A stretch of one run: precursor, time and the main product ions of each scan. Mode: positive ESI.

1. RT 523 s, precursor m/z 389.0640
1. 116.9683|277
2. 195.0361|1000
3. 371.0540|190
4. 389.0653|75

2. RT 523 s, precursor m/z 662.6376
1. 264.2683|161
2. 278.2830|185
3. 626.6207|98
4. 644.6301|1000
5. 658.5911|55
6. 662.6423|311

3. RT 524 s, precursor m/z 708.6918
1. 59.0628|94
2. 601.5020|74
3. 645.6284|133
4. 663.4460|49
5. 663.4752|39
6. 663.6387|52
7. 667.3254|153
8. 667.3651|39
9. 691.4936|50
10. 708.6882|1000

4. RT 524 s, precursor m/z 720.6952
1. 59.0633|141
2. 184.0737|45
3. 296.2844|14
4. 369.3585|20
5. 579.5214|174
6. 579.5453|141
7. 644.6365|103
8. 685.4573|31
9. 685.6969|41
10. 720.6972|1000

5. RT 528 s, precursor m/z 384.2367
1. 59.0510|25
2. 117.0920|19
3. 173.1366|12
4. 175.1337|31
5. 288.9360|17
6. 309.2017|39
7. 366.2238|16
8. 366.3317|13
9. 367.2672|217
10. 384.2341|1000

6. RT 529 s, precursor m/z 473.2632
1. 59.0635|162
2. 116.9671|78
3. 134.9740|22
4. 195.0360|495
5. 237.0803|430
6. 279.0927|230
7. 404.3115|67
8. 413.1006|38
9. 456.4215|23
10. 473.2628|1000

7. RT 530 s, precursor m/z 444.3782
1. 59.0650|400
2. 185.1198|85
3. 250.1819|111
4. 324.2271|100
5. 347.3183|344
6. 384.2216|130
7. 399.2443|103
8. 427.3142|347
9. 427.4004|92
10. 444.3785|1000

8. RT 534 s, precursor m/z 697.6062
1. 59.0623|255
2. 369.3519|89
3. 370.3571|125
4. 582.5391|41
5. 634.6223|39
6. 634.6439|71
7. 639.6395|56
8. 652.6401|68
9. 680.5659|50
10. 697.6032|1000

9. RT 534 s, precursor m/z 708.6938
1. 59.0631|111
2. 409.3317|22
3. 411.3461|50
4. 437.3613|26
5. 491.4117|40
6. 519.4431|32
7. 575.5009|18
8. 632.6337|46
9. 690.6675|24
10. 708.6954|1000

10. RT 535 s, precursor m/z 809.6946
1. 184.0737|546
2. 433.3525|178
3. 536.4439|189
4. 626.5175|302
5. 626.5807|498
6. 647.5396|149
7. 749.6135|1000
8. 750.5289|285
9. 750.5759|714
10. 792.6661|186

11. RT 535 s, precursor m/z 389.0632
1. 116.9684|270
2. 195.0361|1000
3. 371.0562|177
4. 389.0663|54

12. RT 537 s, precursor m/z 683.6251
1. 383.3134|340
2. 384.3148|430
3. 385.3462|156
4. 386.3505|248
5. 409.3304|595
6. 410.3330|743
7. 577.5200|188
8. 578.5206|1000
9. 620.6297|188
10. 665.6564|170

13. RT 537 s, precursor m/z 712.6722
1. 264.2723|328
2. 282.2817|356
3. 310.3071|220
4. 633.6187|170
5. 651.6627|197
6. 676.6688|400
7. 694.5386|203
8. 694.6599|895
9. 694.6830|1000
10. 695.4583|152

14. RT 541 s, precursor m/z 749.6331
1. 59.0629|89
2. 264.2691|212
3. 432.3518|41
4. 433.3550|36
5. 614.6107|85
6. 632.6324|642
7. 650.6353|195
8. 709.3553|49
9. 709.3896|92
10. 749.6346|1000

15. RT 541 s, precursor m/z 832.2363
1. 221.0848|72
2. 266.9988|24
3. 281.0514|128
4. 341.0182|50
5. 355.0704|432
6. 415.0353|50
7. 429.0877|75
8. 503.1066|69
9. 577.1254|36
10. 832.2373|1000

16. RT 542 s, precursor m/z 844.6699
1. 116.9687|68
2. 184.0728|161
3. 195.0359|1000
4. 632.6429|41
5. 786.5941|295

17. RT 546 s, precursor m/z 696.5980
1. 278.2865|194
2. 311.2201|174
3. 369.3516|1000
4. 397.3295|284
5. 423.3387|257
6. 437.3548|152
7. 577.5236|182
8. 581.5356|485
9. 633.6324|389
10. 678.6742|949

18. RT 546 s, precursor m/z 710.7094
1. 59.0633|107
2. 278.2859|23
3. 279.2823|8
4. 629.6484|10
5. 634.6440|11
6. 646.6475|18
7. 647.6511|151
8. 652.6470|24
9. 665.6642|50
10. 710.7101|1000

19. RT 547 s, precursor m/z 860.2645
1. 195.0353|191
2. 561.4481|204
3. 563.4622|441
4. 573.4847|167
5. 575.4947|138
6. 587.4547|70
7. 589.4760|186
8. 601.5152|102
9. 843.7093|180
10. 860.2692|1000

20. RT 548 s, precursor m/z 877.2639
1. 59.0629|69
2. 184.0729|50
3. 185.0764|18
4. 577.5168|30
5. 621.0157|12
6. 817.5394|32
7. 818.6119|24
8. 841.7170|24
9. 847.0518|14
10. 877.2608|1000

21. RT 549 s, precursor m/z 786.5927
1. 165.0920|12
2. 184.0733|149
3. 358.2159|172
4. 489.3941|9
5. 786.5942|1000

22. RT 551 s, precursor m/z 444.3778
1. 59.0634|1000
2. 111.0459|67
3. 185.1104|86
4. 250.1735|750
5. 315.1796|112
6. 384.2069|372
7. 399.2537|126
8. 427.3678|131
9. 427.3883|392

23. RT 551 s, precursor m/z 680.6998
1. 59.0625|61
2. 367.3381|65
3. 369.3522|144
4. 439.1989|41
5. 495.2598|174
6. 551.3248|328
7. 607.3860|397
8. 662.6824|42
9. 663.4496|1000
10. 680.6997|458

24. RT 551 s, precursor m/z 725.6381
1. 59.0621|138
2. 60.0642|6
3. 195.0339|22
4. 321.3152|9
5. 542.4817|27
6. 666.4711|23
7. 666.4931|19
8. 708.5058|30
9. 725.6348|1000

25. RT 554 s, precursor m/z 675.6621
1. 360.3520|833
2. 640.6268|1000
3. 675.6617|227

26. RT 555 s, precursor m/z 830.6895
1. 184.0724|111
2. 519.4384|64
3. 521.4535|55
4. 547.4675|15
5. 571.4736|13
6. 573.4887|21
7. 599.5034|109
8. 601.5195|37
9. 813.6514|33
10. 830.6931|1000

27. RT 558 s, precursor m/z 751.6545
1. 59.0622|81
2. 59.0726|33
3. 328.2671|24
4. 362.2654|15
5. 578.5082|26
6. 710.3866|162
7. 716.5208|29
8. 734.5164|36
9. 734.7631|7
10. 751.6485|1000

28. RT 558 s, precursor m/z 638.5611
1. 283.3257|121
2. 335.1802|154
3. 339.2885|274
4. 509.1798|353
5. 565.2293|143
6. 565.2584|157
7. 603.5376|148
8. 620.6522|728
9. 621.3036|1000
10. 621.3264|146

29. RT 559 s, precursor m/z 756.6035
1. 184.0750|30
2. 337.2400|208
3. 355.2501|34
4. 397.2976|29
5. 696.5809|341
6. 756.6000|1000

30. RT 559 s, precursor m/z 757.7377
1. 83.0880|30
2. 100.1135|297
3. 184.0726|59
4. 337.2401|149
5. 338.2439|88
6. 355.2517|41
7. 356.2549|31
8. 398.2902|49
9. 697.5909|381
10. 757.7430|1000

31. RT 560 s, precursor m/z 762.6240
1. 184.0737|108
2. 463.3787|150
3. 465.3930|471
4. 491.4097|296
5. 519.4454|163
6. 545.4542|154
7. 573.4823|282
8. 601.5205|145
9. 680.6201|1000
10. 702.6015|74

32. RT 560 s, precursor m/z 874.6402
1. 217.0173|383
2. 680.6176|926
3. 874.6488|1000

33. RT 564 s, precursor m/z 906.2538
1. 221.0841|51
2. 281.0509|58
3. 295.1031|20
4. 341.0178|72
5. 355.0702|191
6. 415.0359|18
7. 429.0886|280
8. 503.1057|25
9. 889.2289|20
10. 906.2543|1000

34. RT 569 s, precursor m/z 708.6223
1. 277.2139|63
2. 295.2270|177
3. 367.3371|108
4. 369.3530|521
5. 663.4433|100
6. 667.2382|606
7. 673.5727|63
8. 673.5974|97
9. 691.5972|141
10. 708.6262|1000

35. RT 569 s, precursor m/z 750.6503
1. 453.3945|175
2. 477.3944|161
3. 479.4061|102
4. 491.4099|86
5. 493.4228|62
6. 549.4886|74
7. 561.4849|69
8. 575.4982|130
9. 732.7252|75
10. 750.6583|1000

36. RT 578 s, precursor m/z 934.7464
1. 339.2885|24
2. 599.4926|19
3. 613.4795|37
4. 621.4937|19
5. 623.4985|318
6. 625.5145|137
7. 647.4973|14
8. 649.5078|22
9. 917.7106|123
10. 934.7426|1000

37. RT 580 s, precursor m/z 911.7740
1. 575.5024|76
2. 576.5067|149
3. 599.5032|435
4. 600.5010|1000
5. 601.5155|336
6. 602.5204|688
7. 624.5070|72
8. 626.5214|48
9. 876.7120|51
10. 894.7212|474

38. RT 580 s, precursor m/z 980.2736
1. 221.0844|51
2. 281.0510|115
3. 295.1026|20
4. 341.0180|60
5. 355.0701|132
6. 415.0368|33
7. 429.0879|196
8. 503.1069|158
9. 963.2460|28
10. 980.2731|1000

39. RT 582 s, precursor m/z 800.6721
1. 161.1309|26
2. 184.0718|45
3. 501.3938|95
4. 527.4106|157
5. 577.5168|448
6. 783.7120|21
7. 800.6674|1000

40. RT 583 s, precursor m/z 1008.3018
1. 59.0624|66
2. 547.4670|30
3. 571.4856|18
4. 623.4923|28
5. 813.6821|79
6. 814.6386|11
7. 814.6993|33
8. 821.6133|11
9. 990.8644|70
10. 1008.3010|1000

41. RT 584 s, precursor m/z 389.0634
1. 116.9683|261
2. 195.0360|1000
3. 371.0545|186
4. 389.0610|64

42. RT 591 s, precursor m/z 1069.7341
1. 116.9700|42
2. 195.0356|1000
3. 874.7200|106
4. 875.6854|316
5. 875.7310|86
6. 897.6631|51
7. 1069.7350|933

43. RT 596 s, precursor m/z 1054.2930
1. 221.0846|49
2. 281.0514|81
3. 341.0178|36
4. 355.0699|202
5. 415.0362|24
6. 429.0887|112
7. 503.1063|95
8. 577.1253|25
9. 1037.2639|37
10. 1054.2914|1000

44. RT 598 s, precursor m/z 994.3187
1. 221.0860|453
2. 281.0518|287
3. 295.1069|598
4. 369.1244|519
5. 387.2854|306
6. 621.4965|427
7. 647.4942|436
8. 647.5203|436
9. 649.5177|1000
10. 994.3094|666

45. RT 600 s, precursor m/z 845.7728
1. 546.4591|271
2. 547.4703|765
3. 548.4730|1000
4. 550.4911|297
5. 572.4749|198
6. 573.4866|423
7. 574.4892|741
8. 599.5021|427
9. 600.5046|831
10. 828.7123|688

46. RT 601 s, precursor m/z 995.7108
1. 116.9685|55
2. 195.0357|1000
3. 647.4961|71
4. 648.5007|133
5. 649.5142|398
6. 650.5195|802
7. 696.5031|94
8. 978.7577|169

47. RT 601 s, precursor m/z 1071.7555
1. 116.9688|50
2. 195.0359|1000
3. 876.7113|50
4. 877.7162|266
5. 1071.7513|936

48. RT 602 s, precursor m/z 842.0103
1. 184.0734|1000
2. 313.2755|489
3. 521.4498|999
4. 523.4661|443
5. 545.4522|613
6. 575.4904|707
7. 597.4915|451
8. 601.5051|407
9. 783.5787|593
10. 824.7374|529

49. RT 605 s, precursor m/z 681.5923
1. 295.2277|55
2. 296.2274|46
3. 369.3521|634
4. 370.3549|1000
5. 496.2708|71
6. 552.3306|78
7. 608.3856|101
8. 664.4531|404
9. 664.5705|306

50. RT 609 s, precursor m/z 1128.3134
1. 221.0841|36
2. 281.0509|47
3. 295.1020|19
4. 341.0162|27
5. 355.0693|135
6. 415.0355|14
7. 429.0876|149
8. 503.1042|49
9. 1111.2780|42
10. 1128.3074|1000

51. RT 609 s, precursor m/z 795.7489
1. 495.4395|297
2. 496.4439|553
3. 521.4564|507
4. 522.4594|1000
5. 523.4711|219
6. 524.4753|441
7. 549.4868|298
8. 550.4911|689
9. 577.5165|155
10. 578.5213|455

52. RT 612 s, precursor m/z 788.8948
1. 184.0739|104
2. 185.0755|10
3. 186.0755|6
4. 788.8921|1000

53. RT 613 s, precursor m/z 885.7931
1. 581.8327|428
2. 586.4891|329
3. 587.4997|547
4. 588.5027|1000
5. 589.5164|310
6. 590.5183|582
7. 598.4905|300
8. 600.5026|640
9. 867.8320|386
10. 868.7389|936

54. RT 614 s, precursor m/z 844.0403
1. 184.0783|348
2. 185.0779|116
3. 250.2531|315
4. 523.4520|130
5. 544.5287|133
6. 544.5551|921
7. 547.4703|1000
8. 551.5031|268
9. 826.8030|574
10. 827.7142|328

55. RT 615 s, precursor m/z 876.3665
1. 575.4913|300
2. 576.5001|709
3. 577.5078|1000
4. 578.5106|914
5. 579.5131|329
6. 601.5074|590
7. 602.5117|657
8. 603.5165|348
9. 858.7485|318
10. 859.7535|250

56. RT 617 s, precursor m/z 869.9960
1. 535.4797|558
2. 537.4883|687
3. 549.4896|495
4. 561.4922|850
5. 563.4924|441
6. 572.5670|339
7. 575.5041|1000
8. 577.5092|361
9. 597.4916|402
10. 598.5898|333

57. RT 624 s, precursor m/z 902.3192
1. 578.5229|219
2. 579.5226|349
3. 580.5253|292
4. 597.8631|630
5. 601.5099|192
6. 602.5166|248
7. 603.5264|156
8. 613.8915|287
9. 884.7663|154
10. 902.3256|1000

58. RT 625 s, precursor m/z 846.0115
1. 546.5566|522
2. 547.4678|313
3. 549.4865|568
4. 551.5027|498
5. 573.4894|1000
6. 575.4983|214
7. 601.5145|301
8. 787.5863|188
9. 827.7156|193
10. 828.8236|835

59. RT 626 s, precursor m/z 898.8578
1. 287.2363|92
2. 313.2732|67
3. 339.2884|65
4. 551.4995|61
5. 575.5009|80
6. 577.5175|1000
7. 599.5026|334
8. 601.5165|133
9. 625.5175|339
10. 881.7573|252

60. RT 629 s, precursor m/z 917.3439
1. 611.8781|128
2. 612.8823|1000
3. 613.8898|708
4. 614.8931|77
5. 917.3400|885

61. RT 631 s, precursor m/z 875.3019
1. 575.5015|993
2. 576.5054|567
3. 577.5162|901
4. 578.5204|538
5. 601.5170|1000
6. 602.5214|610
7. 603.5334|132
8. 604.5361|102
9. 857.7569|78
10. 858.7612|131

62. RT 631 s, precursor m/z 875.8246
1. 575.5010|721
2. 576.5038|938
3. 577.5162|676
4. 578.5187|890
5. 601.5168|702
6. 602.5199|1000
7. 603.5349|129
8. 604.5356|294
9. 840.7486|67
10. 858.7604|378

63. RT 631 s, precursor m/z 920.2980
1. 576.5048|41
2. 613.8905|302
3. 614.8936|863
4. 615.8963|1000

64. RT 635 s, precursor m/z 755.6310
1. 59.0621|131
2. 161.1364|78
3. 175.1521|74
4. 189.1649|61
5. 243.2073|64
6. 273.2538|77
7. 369.3526|1000
8. 695.5586|73
9. 738.4881|101
10. 755.6406|444

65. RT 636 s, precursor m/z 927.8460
1. 578.5215|507
2. 603.5307|344
3. 604.5363|620
4. 605.5491|408
5. 606.5515|747
6. 626.5175|416
7. 627.5329|440
8. 628.5364|957
9. 654.5512|585
10. 910.7909|1000

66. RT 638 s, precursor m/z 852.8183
1. 550.4912|41
2. 551.5013|211
3. 552.5059|538
4. 553.5095|530
5. 577.5189|246
6. 578.5217|873
7. 579.5247|1000

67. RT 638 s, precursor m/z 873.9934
1. 552.5049|555
2. 574.5887|412
3. 575.5040|1000
4. 576.5048|873
5. 577.5148|719
6. 578.5220|726
7. 579.5232|784
8. 600.5055|533
9. 601.5236|695
10. 856.8456|408

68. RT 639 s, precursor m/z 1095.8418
1. 195.0358|136
2. 237.0827|1000
3. 575.5101|60
4. 577.5113|60
5. 601.5214|165
6. 603.5297|303
7. 605.5469|191
8. 629.5441|107
9. 1095.8475|131

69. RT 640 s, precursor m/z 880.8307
1. 577.5152|103
2. 578.5187|378
3. 579.5238|811
4. 580.5287|1000
5. 581.5295|640
6. 604.5355|152
7. 605.5377|475
8. 606.5433|616
9. 607.5463|446
10. 863.7801|55

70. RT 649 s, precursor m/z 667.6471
1. 369.3512|729
2. 370.3547|1000

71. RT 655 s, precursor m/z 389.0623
1. 116.9681|273
2. 134.9783|40
3. 195.0359|1000
4. 371.0552|152

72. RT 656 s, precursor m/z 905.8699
1. 578.5219|66
2. 603.5339|348
3. 604.5381|699
4. 605.5508|533
5. 606.5533|1000
6. 607.5632|45
7. 608.5674|88
8. 632.5685|94
9. 888.8109|42

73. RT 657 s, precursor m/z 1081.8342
1. 116.9686|33
2. 195.0361|626
3. 369.3570|47
4. 370.3553|68
5. 1081.8300|1000

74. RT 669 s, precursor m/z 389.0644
1. 116.9686|272
2. 195.0358|1000
3. 371.0533|195
4. 389.0632|69

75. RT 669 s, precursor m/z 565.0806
1. 195.0359|229
2. 310.9957|42
3. 329.0071|110
4. 371.0540|1000
5. 565.0822|78

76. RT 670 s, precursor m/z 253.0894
1. 59.0632|394
2. 116.9681|673
3. 134.9790|52
4. 195.0359|1000
5. 253.0903|103

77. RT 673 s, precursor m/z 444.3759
1. 59.0631|445
2. 185.1227|57
3. 315.1808|58
4. 325.3316|63
5. 347.3186|131
6. 384.2137|105
7. 427.3032|232
8. 427.3437|72
9. 427.3770|188
10. 444.3806|1000

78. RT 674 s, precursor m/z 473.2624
1. 59.0629|173
2. 116.9680|174
3. 195.0352|1000
4. 237.0833|952
5. 279.0957|147
6. 473.2641|915

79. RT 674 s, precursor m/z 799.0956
1. 217.0181|559
2. 411.0465|1000
3. 587.0605|41
4. 605.0760|301
5. 799.1041|216

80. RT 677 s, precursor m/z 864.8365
1. 563.5397|212
2. 565.5543|688
3. 577.5168|202
4. 579.5344|49
5. 591.5660|1000
6. 593.5833|75
7. 806.5656|47
8. 847.8052|169
9. 864.8281|793

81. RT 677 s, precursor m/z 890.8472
1. 575.4989|58
2. 589.5566|122
3. 591.5672|714
4. 593.5834|298
5. 603.5259|98
6. 617.5827|398
7. 619.5999|130
8. 645.6129|46
9. 873.8271|78
10. 890.8486|1000

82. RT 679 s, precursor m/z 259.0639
1. 98.9763|60
2. 113.9908|13
3. 134.9579|14
4. 157.9724|73
5. 158.0121|104
6. 198.9979|33
7. 217.0205|50
8. 218.0213|109
9. 242.1386|14
10. 259.0651|1000

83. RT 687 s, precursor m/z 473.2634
1. 59.0621|170
2. 116.9678|169
3. 195.0365|836
4. 237.0826|1000
5. 279.0933|177
6. 473.2619|882

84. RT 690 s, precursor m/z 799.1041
1. 217.0175|510
2. 411.0460|1000
3. 605.0729|299
4. 799.1022|172

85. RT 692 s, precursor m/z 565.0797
1. 195.0355|228
2. 310.9958|52
3. 329.0065|128
4. 353.0421|42
5. 371.0528|1000
6. 565.0776|96

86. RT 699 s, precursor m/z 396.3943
1. 59.0636|1000
2. 101.0608|350
3. 149.0229|822
4. 249.0761|136
5. 261.1481|136
6. 325.2203|145
7. 378.1832|149
8. 379.2126|341
9. 379.2491|545
10. 396.3903|464

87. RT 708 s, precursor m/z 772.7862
1. 184.0724|137
2. 475.5215|482
3. 492.5522|73
4. 571.6128|56
5. 755.7607|953
6. 772.7867|1000

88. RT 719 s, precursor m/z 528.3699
1. 87.0455|74
2. 175.1339|34
3. 195.0351|146
4. 311.2632|76
5. 334.1638|42
6. 334.2027|52
7. 493.3827|76
8. 511.3474|257
9. 511.4716|408
10. 528.3728|1000

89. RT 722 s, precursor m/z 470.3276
1. 59.0520|58
2. 87.0456|66
3. 117.0911|63
4. 175.1311|67
5. 217.0180|70
6. 233.1689|55
7. 388.2053|109
8. 407.2198|156
9. 453.3066|402
10. 470.3311|1000

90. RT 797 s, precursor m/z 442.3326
1. 59.0521|114
2. 59.0624|75
3. 117.0925|117
4. 175.1325|143
5. 233.1733|100
6. 357.1496|95
7. 382.1919|80
8. 384.2347|248
9. 425.3110|1000
10. 442.3348|941

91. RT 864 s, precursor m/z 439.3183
1. 59.0639|47
2. 195.0356|144
3. 217.0210|107
4. 245.1036|92
5. 269.0709|54
6. 353.2451|239
7. 357.1500|124
8. 376.1619|109
9. 378.9908|96
10. 439.3186|1000

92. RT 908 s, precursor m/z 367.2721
1. 59.0627|288
2. 173.0766|629
3. 195.0370|406
4. 239.0005|343
5. 263.0173|1000
6. 284.9652|222
7. 296.1847|370
8. 314.1986|295
9. 349.2167|233
10. 350.2188|998

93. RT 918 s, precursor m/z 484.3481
1. 101.0601|162
2. 195.0375|52
3. 217.0127|15
4. 217.1437|33
5. 421.1933|21
6. 422.1779|105
7. 424.1733|60
8. 467.2919|74
9. 467.3199|302
10. 484.3441|1000

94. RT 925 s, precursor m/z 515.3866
1. 59.0626|127
2. 195.0359|219
3. 217.0162|113
4. 237.0815|306
5. 238.9990|348
6. 437.2020|69
7. 454.9636|53
8. 455.0107|573
9. 455.2196|93
10. 515.3812|1000

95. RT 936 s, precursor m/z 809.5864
1. 184.0738|58
2. 537.4818|19
3. 538.4853|19
4. 550.4949|48
5. 626.5190|38
6. 750.4905|26
7. 750.5260|24
8. 750.5767|36
9. 792.6057|35
10. 809.5801|1000

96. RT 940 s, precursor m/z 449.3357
1. 59.0627|606
2. 116.9668|62
3. 195.0352|319
4. 197.0395|67
5. 232.9945|73
6. 238.9979|66
7. 254.9724|198
8. 255.0925|137
9. 318.9900|60
10. 449.3407|1000

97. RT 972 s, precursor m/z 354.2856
1. 59.0513|169
2. 87.0444|123
3. 103.0759|270
4. 175.1335|255
5. 294.0054|130
6. 309.2259|111
7. 312.9716|434
8. 336.1788|149
9. 337.2231|567
10. 354.2834|1000

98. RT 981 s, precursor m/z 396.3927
1. 59.0630|1000
2. 101.0604|225
3. 149.0238|615
4. 261.1475|78
5. 325.2205|76
6. 343.2261|74
7. 378.1920|87
8. 379.2171|429
9. 379.2509|244
10. 396.3942|411

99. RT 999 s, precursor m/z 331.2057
1. 91.0554|111
2. 92.0585|60
3. 149.0230|124
4. 150.0275|101
5. 206.0900|56
6. 210.9901|93
7. 228.8837|54
8. 314.1481|209
9. 314.1974|37
10. 331.2092|1000

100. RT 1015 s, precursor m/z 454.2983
1. 101.0599|172
2. 217.0163|266
3. 218.0195|140
4. 259.0645|499
5. 260.0692|723
6. 394.1544|46
7. 413.2634|249
8. 437.2446|58
9. 437.4421|58
10. 454.3021|1000

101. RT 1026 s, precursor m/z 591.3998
1. 59.0632|98
2. 195.0366|62
3. 427.0103|378
4. 448.9984|146
5. 472.9683|62
6. 530.9897|164
7. 531.0084|145
8. 531.2104|75
9. 533.3500|1000
10. 591.3962|870

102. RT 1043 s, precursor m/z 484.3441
1. 101.0611|273
2. 195.0356|120
3. 217.1494|45
4. 259.9735|36
5. 341.9597|41
6. 404.1690|33
7. 422.1854|137
8. 424.1789|57
9. 467.3199|539
10. 484.3437|1000

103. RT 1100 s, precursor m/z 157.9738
1. 54.9883|40
2. 57.9371|174
3. 80.9744|106
4. 98.9813|1000
5. 113.9859|44
6. 116.9483|90
7. 116.9866|41
8. 126.9664|46
9. 144.9552|43
10. 157.9742|169

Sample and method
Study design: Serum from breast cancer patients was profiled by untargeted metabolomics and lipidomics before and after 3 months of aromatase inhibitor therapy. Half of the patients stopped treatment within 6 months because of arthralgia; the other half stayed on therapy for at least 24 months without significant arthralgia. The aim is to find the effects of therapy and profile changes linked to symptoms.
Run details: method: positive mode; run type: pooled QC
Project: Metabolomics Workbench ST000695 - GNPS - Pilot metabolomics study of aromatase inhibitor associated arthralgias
